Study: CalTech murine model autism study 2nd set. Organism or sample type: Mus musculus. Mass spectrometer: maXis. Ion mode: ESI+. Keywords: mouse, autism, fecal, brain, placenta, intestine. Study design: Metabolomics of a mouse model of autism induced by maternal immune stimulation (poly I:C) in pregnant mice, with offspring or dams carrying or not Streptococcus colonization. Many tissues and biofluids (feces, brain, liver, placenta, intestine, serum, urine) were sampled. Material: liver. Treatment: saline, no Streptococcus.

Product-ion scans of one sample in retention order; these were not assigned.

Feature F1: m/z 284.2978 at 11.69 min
111.077 13
114.955 13
168.978 9
189.155 8
212.882 15
216.919 10
228.898 32
259.901 14
261.887 20
265.250 9
279.910 16
281.086 8
282.309 8
284.296 100

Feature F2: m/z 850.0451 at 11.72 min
144.086 15
445.844 22
450.762 13
451.962 14
457.012 12
484.695 13
559.529 22
802.702 13
808.006 100
808.994 13
810.011 18
845.073 13
847.267 12
850.051 56

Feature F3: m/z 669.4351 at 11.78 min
87.044 5
200.131 2
258.158 3
284.814 2
417.238 2
488.318 2
646.421 3
649.418 2
661.895 2
666.777 4
666.961 8
667.108 6
667.455 10
669.430 100

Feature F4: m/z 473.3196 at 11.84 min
80.948 11
133.089 7
173.032 7
249.066 40
250.075 24
305.134 26
306.131 13
361.195 77
362.188 9
417.255 40
418.259 11
419.194 7
471.326 20
473.319 100

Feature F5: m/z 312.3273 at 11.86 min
80.948 11
95.082 7
142.902 12
164.065 8
246.105 7
264.237 9
270.130 6
295.238 7
297.259 4
310.314 6
312.323 100

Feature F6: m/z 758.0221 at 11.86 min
117.093 10
175.134 3
184.074 45
244.166 3
267.186 3
284.877 2
302.214 4
447.300 3
747.034 6
755.037 11
755.541 6
756.044 6
756.521 4
758.022 100

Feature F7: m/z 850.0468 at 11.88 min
245.935 8
256.969 5
276.962 5
288.002 7
328.982 7
333.092 5
627.599 5
675.973 5
689.730 6
807.926 6
807.997 100
808.968 6
809.008 9
850.049 19

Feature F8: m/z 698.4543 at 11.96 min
87.044 12
200.120 7
244.982 2
319.212 4
341.190 2
475.285 3
500.960 3
509.322 2
675.460 6
675.939 4
695.975 19
696.408 4
696.474 12
698.453 100

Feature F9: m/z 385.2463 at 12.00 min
113.134 5
132.955 6
155.976 9
160.995 29
162.995 8
191.161 7
255.833 7
273.118 20
274.123 11
275.119 6
287.208 8
338.340 20
383.283 37
385.247 100

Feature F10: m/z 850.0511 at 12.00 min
219.951 13
247.950 10
316.150 10
395.258 13
512.707 13
543.948 10
606.782 10
614.579 11
668.139 12
807.933 11
807.994 100
808.997 20
846.571 11
850.042 39

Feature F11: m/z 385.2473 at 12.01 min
85.098 11
110.104 13
118.957 12
157.046 11
160.996 34
184.885 15
226.216 11
272.149 23
338.348 16
359.936 17
383.232 21
383.276 52
383.314 18
385.244 100

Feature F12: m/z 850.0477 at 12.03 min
218.865 12
261.820 14
341.208 13
377.952 14
447.725 12
451.942 12
622.421 12
655.980 18
675.970 35
742.708 12
805.556 16
807.993 100
809.000 51
850.053 50

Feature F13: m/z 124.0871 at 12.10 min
123.053 3
123.092 10
123.111 6
123.962 12
124.041 4
124.087 100

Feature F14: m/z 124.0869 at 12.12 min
123.057 13
123.092 26
123.965 17
124.050 5
124.088 100

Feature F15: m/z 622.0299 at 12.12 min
190.906 2
245.932 3
247.938 4
284.811 3
290.927 4
373.967 3
393.972 5
413.981 4
455.993 3
475.991 5
540.005 10
619.374 6
620.374 6
622.030 100

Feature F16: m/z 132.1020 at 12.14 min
86.098 20
88.005 33
97.003 17
100.015 25
106.015 20
109.020 16
110.021 10
111.017 14
112.018 14
115.965 16
120.029 10
121.024 11
132.101 100

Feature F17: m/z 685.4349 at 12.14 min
87.045 21
115.073 5
117.088 10
169.009 5
175.129 9
204.160 6
233.176 9
258.162 6
316.206 5
384.370 5
469.007 5
653.050 7
682.038 6
685.429 100

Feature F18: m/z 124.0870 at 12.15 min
115.963 13
124.087 100

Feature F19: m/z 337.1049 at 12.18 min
85.112 19
97.103 19
140.906 11
162.054 17
244.893 14
249.259 9
250.912 12
254.134 7
299.319 21
309.890 9
317.124 13
320.293 9
335.228 13
337.103 100

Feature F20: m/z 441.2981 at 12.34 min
86.096 4
184.890 3
189.025 4
203.861 4
225.088 4
228.072 5
266.126 6
315.133 3
354.923 5
372.753 4
391.211 4
438.500 11
439.510 10
441.297 100

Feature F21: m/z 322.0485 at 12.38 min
82.944 6
111.119 8
119.090 6
184.885 6
214.049 7
230.046 7
230.980 13
233.018 6
246.000 6
260.006 16
289.054 9
308.031 24
317.105 7
322.050 100

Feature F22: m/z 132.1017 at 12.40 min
86.094 58
87.098 32
88.005 71
106.014 55
107.013 40
109.947 17
112.019 43
115.962 100
118.969 29
120.024 36
121.963 79
132.104 83

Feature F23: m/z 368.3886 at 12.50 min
82.944 6
124.877 8
154.124 8
162.890 5
172.099 5
198.922 7
225.058 6
256.257 7
286.981 7
299.308 6
312.310 5
323.167 7
327.113 5
368.393 100

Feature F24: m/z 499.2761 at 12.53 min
82.945 9
87.042 14
164.905 8
224.124 10
284.776 7
284.812 18
307.943 10
455.326 7
475.039 9
475.406 13
496.250 8
496.501 9
497.275 8
499.277 100

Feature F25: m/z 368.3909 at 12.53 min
82.943 9
85.100 5
110.102 5
111.112 4
117.060 5
118.086 5
134.017 5
144.135 7
160.970 5
328.166 5
349.346 8
366.224 4
366.373 10
368.389 100

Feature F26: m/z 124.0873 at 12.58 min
116.978 3
124.088 100

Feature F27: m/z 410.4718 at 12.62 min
80.947 10
83.085 5
191.033 3
230.899 4
254.821 6
282.797 5
284.815 4
296.204 5
303.260 7
313.276 4
344.917 5
364.000 4
389.775 5
410.471 100

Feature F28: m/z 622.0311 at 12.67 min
208.910 2
245.938 5
257.162 2
284.814 2
287.949 3
331.950 3
393.965 4
413.974 3
475.995 3
540.016 4
558.012 4
619.366 11
620.373 7
622.030 100

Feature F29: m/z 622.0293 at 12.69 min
185.951 2
243.934 2
274.931 2
290.925 2
329.962 2
373.971 3
415.977 2
455.994 2
540.005 8
573.356 3
618.911 2
619.366 15
620.376 3
622.032 100

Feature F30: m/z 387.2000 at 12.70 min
137.128 6
139.967 7
180.922 6
190.897 6
296.090 6
297.107 6
303.836 7
315.233 10
339.355 13
385.082 7
385.150 9
385.256 33
385.288 18
387.200 100

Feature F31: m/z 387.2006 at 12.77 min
80.946 13
90.976 8
106.085 10
115.961 10
184.887 10
218.864 9
290.879 10
300.797 9
341.189 12
361.141 9
367.322 9
385.256 34
385.284 37
387.199 100

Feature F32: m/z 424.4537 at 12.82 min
80.942 2
200.200 6
206.895 2
228.179 2
228.221 3
242.854 2
256.268 3
256.905 2
281.066 3
284.813 2
302.837 3
303.837 2
313.257 2
424.451 100

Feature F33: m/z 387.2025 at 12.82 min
80.952 9
82.946 8
184.882 7
185.049 7
204.925 7
234.946 7
268.159 8
304.981 8
339.349 7
342.180 8
385.243 22
385.291 21
385.325 14
387.201 100

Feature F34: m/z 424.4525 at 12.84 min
140.072 3
162.907 3
226.928 2
228.231 2
244.847 2
256.262 2
285.823 2
312.340 2
355.812 2
360.787 3
366.028 2
385.236 2
422.399 2
424.454 100

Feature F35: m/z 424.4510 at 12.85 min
80.944 4
139.147 3
149.043 3
172.169 2
200.202 11
223.037 3
254.052 3
254.818 3
283.260 2
284.304 3
284.817 3
355.788 2
382.011 2
424.452 100

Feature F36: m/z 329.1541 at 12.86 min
132.988 41
158.968 100
160.968 30
181.054 37
187.076 45
187.183 39
190.014 35
211.880 41
232.861 38
237.913 34
248.862 34
250.974 38
286.324 37
310.304 31

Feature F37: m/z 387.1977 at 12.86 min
80.947 21
83.082 7
86.057 11
184.869 7
247.169 12
265.994 7
329.334 13
339.311 7
342.773 8
354.306 12
384.387 17
385.258 35
385.290 27
387.202 100

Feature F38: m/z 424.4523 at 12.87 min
80.948 4
87.042 4
90.974 5
117.982 6
177.164 4
190.999 4
197.958 4
200.205 17
242.287 4
254.823 4
256.262 4
281.099 4
422.355 6
424.455 100

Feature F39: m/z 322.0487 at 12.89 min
184.891 4
185.031 6
186.007 5
203.054 4
215.993 5
245.993 7
249.924 4
260.012 6
277.926 4
278.021 10
290.014 5
308.013 7
308.038 14
322.051 100

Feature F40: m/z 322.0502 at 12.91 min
116.080 10
207.063 9
228.894 8
230.120 8
230.982 10
245.990 12
260.810 9
272.894 9
277.996 11
278.024 16
278.866 8
290.020 8
304.163 12
322.048 100

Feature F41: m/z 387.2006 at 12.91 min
80.949 15
132.991 6
172.102 8
190.902 11
225.110 7
270.984 7
274.968 11
300.858 7
339.351 22
341.189 11
343.774 9
385.259 31
385.293 18
387.200 100

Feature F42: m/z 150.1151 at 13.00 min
88.075 9
110.081 3
114.091 3
132.102 12
134.059 4
135.107 19
150.114 100

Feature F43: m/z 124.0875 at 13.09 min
83.053 3
124.088 100

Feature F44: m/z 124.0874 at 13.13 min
105.997 6
124.087 100

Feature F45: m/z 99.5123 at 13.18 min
88.003 18
88.502 13
97.010 13
98.007 11
99.513 100

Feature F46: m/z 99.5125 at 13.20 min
80.938 58
87.999 51
88.037 32
97.010 100

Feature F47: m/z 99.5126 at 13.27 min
74.939 6
77.926 5
78.997 5
85.942 4
88.004 49
89.003 6
89.948 6
89.993 5
93.945 4
97.008 100
98.008 21

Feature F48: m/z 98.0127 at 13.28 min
78.996 23
88.005 100
92.947 10
98.013 74

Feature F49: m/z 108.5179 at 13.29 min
84.995 7
86.888 6
87.002 12
87.074 4
95.987 4
97.009 19
98.014 100
100.001 7
100.015 12
106.015 21

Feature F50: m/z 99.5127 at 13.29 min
88.004 49
89.000 6
91.006 6
92.946 9
94.013 7
97.010 100
97.992 5
98.009 16

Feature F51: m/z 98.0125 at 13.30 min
74.938 14
86.009 17
87.004 29
88.004 100
96.011 24
98.013 84

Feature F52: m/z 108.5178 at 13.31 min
77.998 17
87.004 47
88.005 9
96.009 53
97.011 27
98.014 100
98.107 4
98.948 5
105.013 11
105.958 12
106.015 20
106.855 4
107.007 8

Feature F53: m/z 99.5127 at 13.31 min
87.001 11
88.005 52
88.948 3
89.008 8
92.949 21
96.008 29
97.010 100
98.007 49

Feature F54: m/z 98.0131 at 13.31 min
74.935 9
87.005 52
88.003 100
89.012 26
96.011 28

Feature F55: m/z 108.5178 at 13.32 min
77.998 5
78.999 5
81.032 5
86.005 5
87.005 81
90.949 6
93.020 5
95.013 6
96.010 100
97.008 21
98.014 38
99.012 17
105.013 10
106.015 7

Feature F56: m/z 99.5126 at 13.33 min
74.937 9
76.930 6
77.997 3
78.998 11
87.005 34
88.005 64
89.002 6
96.011 50
97.009 100
98.009 49

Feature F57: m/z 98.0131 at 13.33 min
78.002 17
86.009 35
87.004 46
88.006 100
90.948 13
93.006 8
96.011 84
98.015 31

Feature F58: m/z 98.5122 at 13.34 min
77.997 11
86.040 5
87.005 100
88.005 17
92.945 5
95.015 8
96.010 52
97.009 62

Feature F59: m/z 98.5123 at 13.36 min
78.060 9
82.995 7
86.008 5
87.005 99
88.006 5
88.993 7
90.947 14
91.010 5
92.945 5
94.947 4
96.009 100
97.010 53

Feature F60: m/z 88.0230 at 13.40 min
88.024 100

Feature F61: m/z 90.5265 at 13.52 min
79.020 21
86.936 13
87.004 100
88.002 15
88.024 33

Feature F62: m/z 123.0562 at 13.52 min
78.094 9
80.048 5
88.025 22
90.947 4
90.985 8
91.029 7
97.029 5
99.949 9
111.014 7
113.962 15
119.021 9
123.054 100

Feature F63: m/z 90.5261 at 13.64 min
79.019 18
87.004 86
87.103 9
88.023 100

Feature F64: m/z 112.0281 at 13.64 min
79.017 5
84.015 19
88.022 13
93.020 30
97.009 6
97.029 17
98.010 10
99.020 10
100.014 10
102.026 6
106.013 10
107.013 5
110.019 5
112.028 100

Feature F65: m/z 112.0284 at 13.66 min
79.000 5
84.015 14
88.025 19
89.003 5
90.016 6
93.021 35
97.008 12
98.007 13
99.020 17
100.013 13
100.029 5
107.015 8
109.017 8
112.029 100

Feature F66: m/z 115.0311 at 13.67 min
90.948 100
97.967 19
101.015 14
103.010 25
108.942 17
108.959 53
109.957 18
112.014 38
113.023 21
115.033 14

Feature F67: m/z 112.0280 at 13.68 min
84.015 18
88.023 29
88.953 6
89.002 10
90.947 4
93.020 25
97.011 30
97.030 15
98.009 14
99.019 22
100.015 13
106.018 22
109.022 9
112.028 100

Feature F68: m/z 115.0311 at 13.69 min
90.947 100
92.943 22
97.031 12
104.902 9
108.959 23
110.882 12
112.018 14

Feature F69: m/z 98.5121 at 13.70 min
87.005 100
90.949 9
95.006 12
95.032 8
96.010 81
96.117 5

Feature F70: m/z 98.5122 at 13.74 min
86.874 3
87.004 100
92.949 9
95.011 22
96.011 88

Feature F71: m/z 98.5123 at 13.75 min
77.999 7
87.004 86
87.985 3
88.024 8
88.955 8
96.010 100

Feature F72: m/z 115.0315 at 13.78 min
85.943 12
87.006 27
87.044 10
90.949 100
90.989 21
92.953 20
95.015 53
97.969 9
100.943 24
105.968 10
108.956 29
111.998 24

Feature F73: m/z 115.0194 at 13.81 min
74.938 60
89.098 28
90.947 100
92.948 26
95.976 21
102.953 22
108.958 90
113.021 29
113.078 28
115.018 31

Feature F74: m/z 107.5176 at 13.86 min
84.017 45
93.019 100
97.009 15
105.013 10
105.029 30

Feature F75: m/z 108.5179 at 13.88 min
78.001 10
86.007 15
87.005 100
90.948 8
95.008 8
96.010 70
103.027 8
105.014 9

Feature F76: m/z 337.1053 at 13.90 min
97.031 12
113.983 12
169.026 19
182.905 12
198.910 13
210.915 15
220.968 12
246.954 12
263.006 26
276.944 19
283.897 14
308.848 16
333.889 16
337.102 100

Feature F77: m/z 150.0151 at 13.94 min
88.018 19
99.003 19
105.032 42
107.952 21
118.965 18
126.973 36
128.018 23
130.019 20
132.103 58
140.954 20
145.005 29
146.030 21
146.975 27
150.015 100

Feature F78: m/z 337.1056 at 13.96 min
151.012 8
151.098 9
177.011 10
212.963 8
239.878 8
245.940 9
257.977 9
269.008 10
273.892 9
288.920 16
292.996 9
295.742 10
295.807 8
337.103 100

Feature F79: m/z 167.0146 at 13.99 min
84.960 100
87.038 18
93.053 16
112.028 14
113.019 15
120.013 17
120.978 14
125.988 24
131.970 16
143.995 58
156.978 18
158.007 17
162.009 73
163.993 17

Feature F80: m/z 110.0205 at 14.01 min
77.999 3
82.997 4
86.007 8
87.004 100
88.006 5
95.011 7
96.009 80
96.999 4
98.019 3
99.012 25
99.949 4
105.013 5

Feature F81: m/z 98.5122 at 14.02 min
82.996 4
86.007 10
87.005 80
87.075 4
87.099 3
88.004 4
90.947 4
93.026 4
96.009 100

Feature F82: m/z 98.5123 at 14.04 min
77.999 15
82.998 4
87.004 100
88.954 3
90.948 4
96.010 59
97.009 4

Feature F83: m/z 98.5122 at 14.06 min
78.000 13
86.006 15
87.005 100
90.946 8
95.010 12
96.010 63

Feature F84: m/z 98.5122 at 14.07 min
78.000 5
86.004 5
87.004 93
88.952 5
90.947 15
96.009 100

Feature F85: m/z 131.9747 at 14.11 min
84.963 8
90.952 11
99.003 7
104.009 6
107.955 12
108.913 8
109.050 9
112.030 25
112.991 6
113.963 55
120.026 13
120.964 6
129.027 6
131.974 100

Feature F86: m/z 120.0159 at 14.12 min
78.986 6
105.016 18
108.019 29
111.014 12
116.013 13
116.962 6
120.016 100

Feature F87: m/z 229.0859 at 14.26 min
114.973 29
128.951 25
142.971 23
145.932 20
153.954 26
159.970 19
163.939 65
181.949 67
186.956 81
186.988 29
187.033 18
193.014 19
204.971 100
229.089 89

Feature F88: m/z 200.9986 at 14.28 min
114.972 20
128.951 19
135.944 19
153.958 14
155.976 18
158.941 11
158.962 26
159.960 14
161.970 12
176.974 100
178.974 15
182.971 11
183.985 12
194.995 10

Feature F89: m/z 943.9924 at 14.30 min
401.202 5
423.760 6
604.635 5
633.464 5
688.147 7
694.368 6
731.948 7
736.708 5
747.677 6
764.668 4
774.190 5
820.996 6
848.704 6
943.995 100

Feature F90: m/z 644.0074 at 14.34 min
133.103 14
176.993 8
335.326 10
385.889 15
422.715 14
425.403 9
489.908 9
497.959 12
498.502 10
548.281 11
587.030 10
616.959 8
636.474 9
644.016 100

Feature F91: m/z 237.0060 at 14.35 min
118.967 21
148.992 17
164.987 100
169.208 48
177.994 56
190.050 17
191.007 30
194.979 30
197.982 22
209.011 24
209.946 18
212.987 18
234.983 27
237.004 33
